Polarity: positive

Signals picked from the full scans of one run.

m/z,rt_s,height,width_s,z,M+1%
664.673,973,4.1e1,13,-,-
638.668,973,3.2e1,3,-,-
635.636,973,3.2e1,5,-,-
511.504,973,1.9e1,4,-,-
533.488,973,1.5e1,5,-,-
182.970,974,4.2e1,7,-,-
549.516,974,3.4e1,9,-,-
401.300,974,3.3e1,14,-,-
520.497,974,2.4e1,5,-,-
782.581,974,2.3e1,6,-,-
124.090,974,1.5e1,9,-,-
731.716,974,1.3e1,5,-,-
407.344,974,1.3e1,4,-,-
651.660,974,2.7e1,10,-,-
573.517,974,2.4e1,7,-,-
391.285,974,2.0e1,7,-,-
384.352,974,1.5e1,3,-,-
526.435,974,1.4e1,5,-,-
485.394,974,1.3e1,3,-,-
642.599,975,3.5e1,5,-,-
678.678,975,3.1e1,6,-,-
690.703,975,2.9e1,11,-,-
556.582,975,2.8e1,9,-,-
603.569,975,2.5e1,5,-,-
684.643,975,2.2e1,12,-,-
498.513,975,2.2e1,6,-,-
654.600,975,1.9e1,8,-,-
527.538,975,1.8e1,9,-,-
551.545,975,2.8e1,8,-,-
782.581,975,2.3e1,6,-,-
399.312,975,2.0e1,5,-,-
698.682,975,1.8e1,5,-,-
927.247,975,1.7e1,7,-,-
707.514,975,1.4e1,3,-,-
658.517,975,1.2e1,3,-,-
415.309,975,1.2e1,7,-,-
147.941,975,1.0e1,4,-,-
600.543,976,4.0e1,8,-,-
579.575,976,3.5e1,9,-,-
182.194,976,3.3e1,8,-,-
692.718,976,2.4e1,6,-,-
670.646,976,2.3e1,7,-,-
601.558,976,2.2e1,6,-,-
506.479,976,1.9e1,9,-,-
627.559,976,1.7e1,5,-,-
327.255,976,1.6e1,4,-,-
507.475,976,1.3e1,3,-,-
795.565,976,1.0e1,3,-,-
445.129,976,4.2e1,2,-,-
223.068,976,4.1e1,3,-,-
591.571,976,3.5e1,4,-,-
510.509,976,3.4e1,5,-,-
619.595,976,3.2e1,12,-,-
534.501,976,3.0e1,4,-,-
593.168,976,2.9e1,3,-,-
549.526,976,2.7e1,6,-,-
612.640,976,2.6e1,8,-,-
535.501,976,2.2e1,9,-,-
245.885,976,1.4e1,6,-,-
483.469,976,1.3e1,5,-,-
560.516,977,3.8e1,5,-,-
539.545,977,2.7e1,4,-,-
445.326,977,2.5e1,7,-,-
653.686,977,2.1e1,5,-,-
639.665,977,2.1e1,5,-,-
102.093,977,1.7e1,4,-,-
576.549,977,4.9e1,5,-,-
569.596,977,2.1e1,6,-,-
429.322,977,1.7e1,2,-,-
693.699,977,1.1e1,5,-,-
662.657,978,4.2e1,3,-,-
646.632,978,4.1e1,4,-,-
563.531,978,3.0e1,4,-,-
551.532,978,3.0e1,4,-,-
523.509,978,2.4e1,3,-,-
487.373,978,2.2e1,9,-,-
371.284,978,2.2e1,8,-,-
712.668,978,2.0e1,6,-,-
643.598,978,1.4e1,5,-,-
510.498,978,3.5e1,12,-,-
614.567,978,3.1e1,11,-,-
553.557,978,2.9e1,7,-,-
558.508,978,2.8e1,5,-,-
654.691,978,2.1e1,5,-,-
702.699,978,2.0e1,5,-,-
625.658,978,1.8e1,5,-,-
607.306,979,4.6e1,3,-,-
646.619,979,4.5e1,4,-,-
607.607,979,3.5e1,9,-,-
674.658,979,3.5e1,12,-,-
621.621,979,3.5e1,9,-,-
601.544,979,3.0e1,6,-,-
595.596,979,2.8e1,5,-,-
546.508,979,2.5e1,7,-,-
243.888,979,2.4e1,5,-,-
182.198,979,3.8e1,6,-,-
548.526,979,3.5e1,7,-,-
658.631,979,3.1e1,5,-,-
663.443,979,1.5e1,3,-,-
149.939,979,1.0e1,4,-,-
158.965,979,1.0e1,5,-,-
520.490,980,2.3e1,4,-,-
612.654,980,1.8e1,3,-,-
480.448,980,1.7e1,5,-,-
505.446,980,1.1e1,7,-,-
469.367,980,9.1e0,5,-,-
616.579,980,3.9e1,3,-,-
628.585,980,3.2e1,18,-,-
642.591,980,3.0e1,4,-,-
567.577,980,3.0e1,7,-,-
336.323,980,2.3e1,3,-,-
556.596,980,2.2e1,11,-,-
102.129,980,2.2e1,9,-,-
587.523,980,2.2e1,3,-,-
391.299,980,2.1e1,5,-,-
186.989,980,1.6e1,4,-,-
615.559,981,3.4e1,5,-,-
384.352,981,1.2e1,3,-,-
632.620,981,4.9e1,22,-,-
577.553,981,3.5e1,3,-,-
574.545,981,3.0e1,5,-,-
623.631,981,2.7e1,3,-,-
546.502,981,2.7e1,6,-,-
690.695,981,2.4e1,4,-,-
380.342,981,1.8e1,5,-,-
624.644,982,4.5e1,7,-,-
534.504,982,3.1e1,23,-,-
635.634,982,2.7e1,6,-,-
716.703,982,2.4e1,6,-,-
485.387,982,2.1e1,3,-,-
704.713,982,2.0e1,3,-,-
541.553,982,2.0e1,3,-,-
675.664,982,1.9e1,5,-,-
170.101,982,1.6e1,3,-,-
473.351,982,1.6e1,5,-,-
732.730,982,1.1e1,6,-,-
610.619,982,4.5e1,3,-,-
536.522,982,4.0e1,9,-,-
524.527,982,3.0e1,5,-,-
637.665,982,2.5e1,4,-,-
217.110,982,2.1e1,3,-,-
506.474,982,1.6e1,3,-,-
621.412,982,1.5e1,3,-,-
527.557,982,1.5e1,7,-,-
497.474,982,1.5e1,5,-,-
113.019,982,1.3e1,4,-,-
427.389,982,1.2e1,4,-,-
548.517,983,3.9e1,3,-,-
522.500,983,2.7e1,8,-,-
523.501,983,2.3e1,8,-,-
716.713,983,2.0e1,5,-,-
186.984,983,1.8e1,9,-,-
612.662,983,1.4e1,4,-,-
746.565,983,9.1e0,2,-,-
551.539,983,3.2e1,5,-,-
549.527,983,2.8e1,3,-,-
637.653,983,2.4e1,5,-,-
443.345,983,2.0e1,5,-,-
520.480,983,2.0e1,5,-,-
429.313,983,1.9e1,5,-,-
519.462,983,1.6e1,5,-,-
715.663,983,1.5e1,3,-,-
527.445,983,1.2e1,3,-,-
705.710,983,1.1e1,4,-,-
660.645,984,3.9e1,15,-,-
496.492,984,3.3e1,20,-,-
508.486,984,3.1e1,10,-,-
633.621,984,2.8e1,8,-,-
652.683,984,2.8e1,3,-,-
482.460,984,2.8e1,3,-,-
112.094,984,2.2e1,4,-,-
136.027,984,1.7e1,25,-,-
147.940,984,1.3e1,4,-,-
593.590,984,4.3e1,6,-,-
146.986,984,3.9e1,20,-,-
539.545,984,2.5e1,7,-,-
666.688,984,2.3e1,5,-,-
575.531,984,2.3e1,5,-,-
511.509,984,1.5e1,12,-,-
728.733,984,1.5e1,5,-,-
662.653,985,3.9e1,6,-,-
616.588,985,3.6e1,14,-,-
217.103,985,1.9e1,4,-,-
521.492,985,1.6e1,4,-,-
457.352,985,1.5e1,8,-,-
672.650,985,2.7e1,8,-,-
569.588,985,2.5e1,7,-,-
532.485,985,2.4e1,13,-,-
571.491,985,1.9e1,3,-,-
384.359,985,1.3e1,5,-,-
589.555,986,3.2e1,2,-,-
141.961,986,2.4e1,6,-,-
186.977,986,1.7e1,8,-,-
145.957,986,1.5e1,4,-,-
486.509,986,1.1e1,4,-,-
650.659,986,4.8e1,5,-,-
638.660,986,3.9e1,3,-,-
678.689,986,3.3e1,9,-,-
567.583,986,2.9e1,4,-,-
793.581,986,2.7e1,6,-,-
